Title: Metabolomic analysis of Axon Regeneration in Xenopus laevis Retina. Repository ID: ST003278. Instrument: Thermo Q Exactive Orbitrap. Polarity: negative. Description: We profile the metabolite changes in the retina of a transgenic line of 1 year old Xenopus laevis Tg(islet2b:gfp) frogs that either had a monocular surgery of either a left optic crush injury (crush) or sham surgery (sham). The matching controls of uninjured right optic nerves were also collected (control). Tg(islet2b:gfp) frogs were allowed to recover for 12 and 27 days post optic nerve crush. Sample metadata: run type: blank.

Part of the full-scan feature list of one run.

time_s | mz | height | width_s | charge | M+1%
829 | 206.8425 | 5.5e2 | 17 | - | -
832 | 107.9926 | 3.8e3 | 9 | - | -
832 | 108.9344 | 5.6e2 | 18 | - | -
834 | 140.9170 | 1.1e3 | 21 | - | -
834 | 182.9294 | 9.0e2 | 9 | - | -
835 | 188.8968 | 2.8e3 | 19 | - | -
835 | 115.9195 | 2.2e3 | 10 | - | -
835 | 135.8936 | 1.2e3 | 35 | - | -
835 | 282.0671 | 8.5e2 | 17 | - | -
837 | 248.9603 | 1.9e4 | 8 | - | -
837 | 437.6872 | 1.9e4 | 8 | - | -
837 | 128.9585 | 1.9e4 | 8 | - | -
837 | 159.8442 | 1.8e4 | 8 | - | -
837 | 119.9458 | 1.5e4 | 8 | - | -
837 | 163.8385 | 1.5e4 | 8 | - | -
837 | 125.8991 | 1.5e4 | 8 | - | -
837 | 138.8591 | 1.5e4 | 8 | - | -
837 | 157.8715 | 1.5e4 | 8 | - | -
837 | 166.8323 | 1.5e4 | 8 | - | -
837 | 162.8416 | 1.2e4 | 8 | - | -
837 | 116.9273 | 1.1e4 | 10 | - | -
837 | 467.7153 | 1.1e4 | 13 | - | -
837 | 203.7985 | 1.1e4 | 10 | - | -
837 | 125.8980 | 9.9e3 | 8 | - | -
837 | 186.1029 | 9.9e3 | 10 | - | -
837 | 157.8710 | 9.9e3 | 21 | - | -
837 | 170.9434 | 9.5e3 | 8 | - | -
837 | 381.1601 | 9.4e3 | 10 | - | -
837 | 214.1345 | 8.9e3 | 8 | - | -
837 | 221.8001 | 8.7e3 | 8 | - | -
837 | 148.0064 | 8.6e3 | 10 | - | -
837 | 135.9699 | 8.6e3 | 10 | - | -
837 | 445.6752 | 8.5e3 | 10 | - | -
837 | 223.7983 | 8.1e3 | 8 | - | -
837 | 418.6053 | 7.9e3 | 10 | - | -
837 | 325.1843 | 7.9e3 | 8 | - | -
837 | 140.9117 | 7.4e3 | 8 | - | -
837 | 218.8167 | 7.1e3 | 10 | - | -
837 | 220.8138 | 7.1e3 | 8 | - | -
837 | 256.8217 | 6.9e3 | 13 | - | -
837 | 253.8267 | 6.9e3 | 11 | - | -
837 | 316.9478 | 6.6e3 | 10 | - | -
837 | 177.8440 | 6.6e3 | 8 | - | -
837 | 200.1187 | 6.5e3 | 21 | - | -
837 | 238.9314 | 6.4e3 | 8 | - | -
837 | 211.0646 | 6.3e3 | 10 | - | -
837 | 142.9088 | 6.1e3 | 8 | - | -
837 | 311.1688 | 6.0e3 | 8 | - | -
837 | 127.8962 | 5.9e3 | 14 | - | -
837 | 121.9429 | 5.5e3 | 8 | - | -
837 | 330.9637 | 5.3e3 | 8 | - | -
837 | 258.8189 | 5.2e3 | 23 | - | -
837 | 173.0842 | 4.9e3 | 11 | - | -
837 | 189.9309 | 4.9e3 | 10 | - | -
837 | 339.1999 | 4.8e3 | 8 | - | -
837 | 161.8489 | 4.6e3 | 8 | - | -
837 | 217.8596 | 4.6e3 | 11 | - | -
837 | 150.8856 | 4.5e3 | 8 | - | -
837 | 179.9020 | 4.5e3 | 13 | - | -
837 | 188.9711 | 4.3e3 | 8 | - | -
837 | 182.0218 | 4.3e3 | 10 | - | -
837 | 159.8685 | 4.2e3 | 10 | - | -
837 | 250.1115 | 4.2e3 | 10 | - | -
837 | 165.8356 | 4.1e3 | 13 | - | -
837 | 68.9944 | 4.1e3 | 19 | - | -
837 | 118.9296 | 4.0e3 | 13 | - | -
837 | 157.8620 | 4.0e3 | 8 | - | -
837 | 167.9309 | 4.0e3 | 21 | - | -
837 | 236.0957 | 4.0e3 | 11 | - | -
837 | 465.7185 | 3.9e3 | 23 | - | -
837 | 383.1570 | 3.9e3 | 8 | - | -
837 | 150.9406 | 3.9e3 | 10 | - | -
837 | 186.8829 | 3.9e3 | 27 | - | -
837 | 261.8132 | 3.9e3 | 28 | - | -
837 | 152.8828 | 3.8e3 | 8 | - | -
837 | 225.7953 | 3.8e3 | 10 | - | -
837 | 166.8357 | 3.8e3 | 13 | - | -
837 | 166.8340 | 3.8e3 | 16 | - | -
837 | 231.0706 | 3.7e3 | 10 | - | -
837 | 178.8146 | 3.6e3 | 8 | - | -
837 | 196.9464 | 3.6e3 | 8 | - | -
837 | 264.9344 | 3.6e3 | 8 | - | -
837 | 116.0027 | 3.5e3 | 10 | - | -
837 | 172.9405 | 3.5e3 | 14 | - | -
837 | 172.9933 | 3.5e3 | 8 | - | -
837 | 435.6916 | 3.3e3 | 13 | - | -
837 | 206.9440 | 3.3e3 | 8 | - | -
837 | 163.8460 | 3.2e3 | 8 | - | -
837 | 116.9713 | 3.1e3 | 22 | - | -
837 | 229.8838 | 3.0e3 | 11 | - | -
837 | 228.9025 | 3.0e3 | 8 | - | -
837 | 159.8591 | 2.9e3 | 13 | - | -
837 | 105.9592 | 2.9e3 | 8 | - | -
837 | 221.8420 | 2.8e3 | 13 | - | -
837 | 384.9355 | 2.7e3 | 13 | - | -
837 | 215.8680 | 2.6e3 | 10 | - | -
837 | 162.9020 | 2.5e3 | 10 | - | -
837 | 280.0701 | 2.5e3 | 18 | - | -
837 | 279.8665 | 2.5e3 | 33 | - | -
837 | 252.9472 | 2.4e3 | 24 | - | -
837 | 183.8888 | 2.4e3 | 41 | - | -
837 | 305.9633 | 2.3e3 | 13 | - | -
837 | 281.8636 | 2.3e3 | 24 | - | -
837 | 211.8303 | 2.3e3 | 10 | - | -
837 | 181.8380 | 2.2e3 | 24 | - | -
837 | 143.9904 | 2.2e3 | 30 | - | -
837 | 141.0158 | 2.2e3 | 22 | - | -
837 | 163.8965 | 2.1e3 | 8 | - | -
837 | 162.9116 | 2.1e3 | 23 | - | -
837 | 145.9487 | 2.1e3 | 56 | - | -
837 | 398.9509 | 2.1e3 | 37 | - | -
837 | 240.9285 | 2.1e3 | 11 | - | -
837 | 220.9598 | 2.0e3 | 13 | - | -
837 | 182.8993 | 2.0e3 | 26 | - | -
837 | 156.9113 | 2.0e3 | 15 | - | -
837 | 158.9380 | 2.0e3 | 10 | - | -
837 | 162.9645 | 2.0e3 | 22 | - | -
837 | 267.8480 | 1.9e3 | 21 | - | -
837 | 199.0064 | 1.8e3 | 13 | - | -
837 | 185.8860 | 1.7e3 | 33 | - | -
837 | 225.8462 | 1.7e3 | 26 | - | -
837 | 260.8159 | 1.7e3 | 24 | - | -
837 | 192.9282 | 1.7e3 | 40 | - | -
837 | 340.6833 | 1.7e3 | 46 | - | -
837 | 172.8703 | 1.6e3 | 14 | - | -
837 | 112.9864 | 1.6e3 | 10 | - | -
837 | 218.8737 | 1.6e3 | 25 | - | -
837 | 230.8996 | 1.6e3 | 30 | - | -
837 | 233.9179 | 1.5e3 | 22 | - | -
837 | 186.8861 | 1.4e3 | 22 | - | -
837 | 333.9380 | 1.3e3 | 22 | - | -
837 | 217.8652 | 1.3e3 | 13 | - | -
837 | 174.8641 | 1.1e3 | 33 | - | -
837 | 208.9394 | 1.1e3 | 21 | - | -
837 | 188.8605 | 1.1e3 | 11 | - | -
837 | 374.9066 | 9.8e2 | 10 | - | -
837 | 189.8607 | 9.6e2 | 21 | - | -
837 | 120.9267 | 9.5e2 | 54 | - | -
837 | 211.9783 | 9.4e2 | 21 | - | -
837 | 194.9236 | 9.2e2 | 13 | - | -
837 | 245.9471 | 8.7e2 | 18 | - | -
837 | 328.1278 | 7.8e2 | 16 | - | -
837 | 210.0709 | 6.7e2 | 20 | - | -
837 | 192.9538 | 6.6e2 | 13 | - | -
840 | 92.0057 | 1.4e4 | 8 | - | -
840 | 102.9556 | 1.1e4 | 10 | - | -
840 | 420.6023 | 4.9e3 | 11 | - | -
840 | 306.9192 | 2.1e3 | 30 | - | -
840 | 139.8959 | 1.7e3 | 30 | - | -
840 | 177.8647 | 1.6e3 | 7 | - | -
840 | 98.9055 | 1.1e3 | 46 | - | -
840 | 239.8582 | 8.6e2 | 19 | - | -
842 | 137.8906 | 5.9e2 | 11 | - | -
845 | 221.7999 | 4.2e3 | 8 | - | -
847 | 136.8906 | 1.5e4 | 6 | - | -
847 | 174.8387 | 1.8e3 | 8 | - | -
848 | 94.9892 | 7.1e3 | 10 | - | -
848 | 96.9863 | 2.1e3 | 11 | - | -
850 | 96.9588 | 2.0e3 | 12 | - | -
850 | 144.8926 | 1.3e3 | 61 | - | -
850 | 187.8936 | 1.3e3 | 24 | - | -
852 | 127.0001 | 2.0e4 | 16 | - | -
852 | 136.8609 | 1.7e4 | 16 | - | -
852 | 102.9555 | 1.4e4 | 12 | - | -
852 | 158.8457 | 1.4e4 | 11 | - | -
852 | 163.8384 | 8.7e3 | 12 | - | -
852 | 138.8591 | 7.5e3 | 16 | - | -
852 | 238.9314 | 5.6e3 | 16 | - | -
852 | 169.8731 | 5.3e3 | 30 | - | -
852 | 330.9636 | 5.0e3 | 16 | - | -
852 | 223.7982 | 5.0e3 | 16 | - | -
852 | 121.9429 | 4.3e3 | 16 | - | -
852 | 142.8956 | 4.2e3 | 17 | - | -
852 | 171.8701 | 3.6e3 | 14 | - | -
852 | 184.8858 | 3.4e3 | 12 | - | -
852 | 264.9344 | 3.0e3 | 16 | - | -
852 | 152.8827 | 2.9e3 | 32 | - | -
852 | 414.6114 | 2.7e3 | 18 | - | -
852 | 91.0003 | 2.7e3 | 7 | - | -
852 | 144.8938 | 2.1e3 | 14 | - | -
852 | 231.9313 | 1.8e3 | 59 | - | -
852 | 237.8611 | 1.7e3 | 7 | - | -
852 | 440.6844 | 1.6e3 | 9 | - | -
852 | 332.9219 | 1.3e3 | 30 | - | -
852 | 132.8693 | 1.3e3 | 10 | - | -
852 | 163.9867 | 1.3e3 | 11 | - | -
852 | 412.9667 | 1.2e3 | 14 | - | -
852 | 231.8809 | 1.2e3 | 12 | - | -
852 | 197.7982 | 1.2e3 | 33 | - | -
852 | 257.9188 | 1.1e3 | 22 | - | -
852 | 226.9656 | 1.0e3 | 41 | - | -
852 | 232.7637 | 9.8e2 | 14 | - | -
852 | 174.8673 | 8.4e2 | 19 | - | -
852 | 437.2215 | 7.1e2 | 14 | - | -
852 | 177.9048 | 6.7e2 | 16 | - | -
853 | 196.8107 | 2.0e4 | 21 | - | -
853 | 129.9747 | 1.8e4 | 9 | - | -
853 | 248.9603 | 1.6e4 | 16 | - | -
853 | 119.9458 | 1.2e4 | 16 | - | -
853 | 469.7124 | 9.5e3 | 16 | - | -
853 | 162.8414 | 7.8e3 | 14 | - | -
853 | 164.8383 | 7.1e3 | 10 | - | -
853 | 186.1029 | 6.9e3 | 16 | - | -
853 | 166.8323 | 6.4e3 | 12 | - | -
853 | 135.9699 | 5.7e3 | 12 | - | -
853 | 157.8702 | 5.6e3 | 16 | - | -
853 | 173.0842 | 3.2e3 | 14 | - | -
853 | 203.8438 | 3.1e3 | 10 | - | -
853 | 265.8509 | 1.5e3 | 30 | - | -
853 | 307.9606 | 1.0e3 | 14 | - | -
853 | 430.5851 | 8.6e2 | 30 | - | -
853 | 208.8447 | 7.8e2 | 17 | - | -
853 | 195.8832 | 7.7e2 | 25 | - | -
853 | 195.7819 | 6.5e2 | 16 | - | -
855 | 116.9273 | 1.4e4 | 19 | - | -
855 | 199.7994 | 3.0e3 | 12 | - | -
855 | 164.8990 | 1.3e3 | 22 | - | -
855 | 184.0188 | 1.2e3 | 17 | - | -
855 | 282.0671 | 1.1e3 | 30 | - | -
855 | 87.7140 | 8.6e2 | 43 | - | -
857 | 162.8347 | 2.1e3 | 9 | - | -
859 | 134.8938 | 2.0e4 | 12 | - | -
859 | 157.8714 | 1.1e4 | 16 | - | -
859 | 173.0841 | 4.1e3 | 7 | - | -
859 | 180.8777 | 1.8e3 | 8 | - | -
859 | 91.8757 | 1.3e3 | 44 | - | -
859 | 374.9065 | 1.1e3 | 9 | - | -
859 | 184.9592 | 9.9e2 | 11 | - | -
859 | 195.7370 | 9.5e2 | 12 | - | -
859 | 191.8579 | 8.4e2 | 9 | - | -
859 | 140.9170 | 7.5e2 | 9 | - | -
859 | 210.8419 | 7.2e2 | 12 | - | -
861 | 137.0081 | 1.5e3 | 24 | - | -
861 | 131.0349 | 7.0e2 | 12 | - | -
862 | 107.9926 | 1.2e4 | 19 | - | -
862 | 87.7180 | 1.1e3 | 8 | - | -
862 | 87.7147 | 9.7e2 | 19 | - | -
862 | 129.0182 | 8.8e2 | 19 | - | -
864 | 300.0958 | 1.8e3 | 14 | - | -
864 | 312.9727 | 1.7e3 | 14 | - | -
864 | 789.4327 | 1.1e3 | 10 | - | -
864 | 208.0583 | 8.5e2 | 8 | - | -
864 | 197.8363 | 7.2e2 | 12 | - | -
866 | 105.9592 | 6.2e3 | 22 | - | -
866 | 132.8990 | 3.3e3 | 7 | - | -
867 | 135.9699 | 6.2e3 | 8 | - | -
867 | 118.9249 | 5.6e2 | 8 | - | -
867 | 90.0085 | 5.3e2 | 18 | - | -
869 | 115.9195 | 1.4e4 | 16 | - | -
869 | 135.8937 | 1.1e4 | 8 | - | -
869 | 200.1187 | 1.0e4 | 25 | - | -
869 | 194.9880 | 9.4e3 | 30 | - | -
869 | 171.8596 | 7.1e3 | 14 | - | -
869 | 307.9900 | 4.0e3 | 9 | - | -
869 | 164.8990 | 1.9e3 | 22 | - | -
869 | 240.0046 | 9.6e2 | 16 | - | -
869 | 165.9848 | 8.3e2 | 20 | - | -
871 | 164.8385 | 1.1e4 | 11 | - | -
871 | 218.8167 | 1.1e4 | 25 | - | -
871 | 195.8149 | 5.5e3 | 22 | - | -
871 | 179.8410 | 4.5e3 | 8 | - | -
871 | 199.8091 | 3.7e3 | 46 | - | -
871 | 163.8460 | 2.5e3 | 11 | - | -
871 | 70.9447 | 2.3e3 | 13 | - | -
871 | 172.8417 | 1.9e3 | 13 | - | -
871 | 199.7983 | 1.8e3 | 22 | - | -
871 | 156.8648 | 1.7e3 | 11 | - | -
871 | 197.8341 | 1.7e3 | 14 | - | -
871 | 197.7786 | 1.7e3 | 25 | - | -
871 | 159.8859 | 1.6e3 | 15 | - | -
871 | 218.9880 | 1.5e3 | 18 | - | -
871 | 181.8375 | 1.4e3 | 27 | - | -
871 | 146.0313 | 1.4e3 | 39 | - | -
871 | 174.8387 | 1.3e3 | 34 | - | -
871 | 208.8371 | 1.2e3 | 11 | - | -
871 | 729.0546 | 1.1e3 | 11 | - | -
871 | 296.8903 | 1.1e3 | 13 | - | -
871 | 217.8651 | 1.1e3 | 16 | - | -
871 | 423.0072 | 7.8e2 | 16 | - | -
871 | 207.8294 | 7.7e2 | 14 | - | -
873 | 157.8715 | 1.2e4 | 9 | - | -
873 | 416.6083 | 7.0e3 | 17 | - | -
873 | 160.8427 | 6.1e3 | 10 | - | -
873 | 157.8702 | 6.0e3 | 10 | - | -
873 | 221.8001 | 4.9e3 | 8 | - | -
873 | 178.8797 | 4.0e3 | 10 | - | -
873 | 159.8685 | 3.5e3 | 13 | - | -
873 | 180.8778 | 1.4e3 | 14 | - | -
873 | 148.9055 | 1.1e3 | 34 | - | -
875 | 94.9892 | 1.2e4 | 8 | - | -
875 | 197.8025 | 9.4e3 | 38 | - | -
875 | 418.6053 | 6.5e3 | 19 | - | -
875 | 172.0908 | 2.7e3 | 27 | - | -
875 | 96.9208 | 2.7e3 | 18 | - | -
875 | 72.9418 | 2.2e3 | 20 | - | -
875 | 195.8175 | 2.1e3 | 21 | - | -
875 | 208.0586 | 1.7e3 | 29 | - | -
875 | 131.0350 | 1.2e3 | 18 | - | -
875 | 154.8975 | 9.9e2 | 11 | - | -
875 | 414.6504 | 9.3e2 | 50 | - | -
875 | 205.8415 | 8.1e2 | 10 | - | -
879 | 105.9592 | 1.1e4 | 17 | - | -
879 | 407.6604 | 1.0e3 | 33 | - | -
879 | 238.9944 | 8.3e2 | 16 | - | -
880 | 186.1029 | 1.4e4 | 18 | - | -
882 | 107.9926 | 1.8e4 | 8 | - | -
882 | 94.9892 | 1.5e4 | 8 | - | -
882 | 94.9238 | 1.3e4 | 8 | - | -
882 | 116.0027 | 6.1e3 | 8 | - | -
882 | 96.9863 | 4.7e3 | 8 | - | -
882 | 117.9998 | 3.7e3 | 8 | - | -
882 | 199.7994 | 3.5e3 | 33 | - | -
882 | 96.9588 | 3.2e3 | 15 | - | -
882 | 88.0027 | 2.8e3 | 8 | - | -
882 | 144.0342 | 2.1e3 | 16 | - | -
882 | 157.9073 | 9.1e2 | 31 | - | -
882 | 87.7112 | 8.7e2 | 13 | - | -
882 | 254.0120 | 7.4e2 | 13 | - | -
884 | 382.1573 | 1.0e3 | 14 | - | -
884 | 228.9738 | 8.6e2 | 14 | - | -
888 | 195.8194 | 6.4e2 | 18 | - | -
890 | 135.8937 | 1.6e4 | 16 | - | -
890 | 105.9592 | 1.1e4 | 7 | - | -
891 | 102.9556 | 8.1e3 | 7 | - | -
891 | 132.8991 | 7.6e3 | 20 | - | -
893 | 132.9223 | 9.8e3 | 20 | - | -
895 | 92.9267 | 1.9e4 | 7 | - | -
895 | 94.9238 | 1.2e4 | 7 | - | -
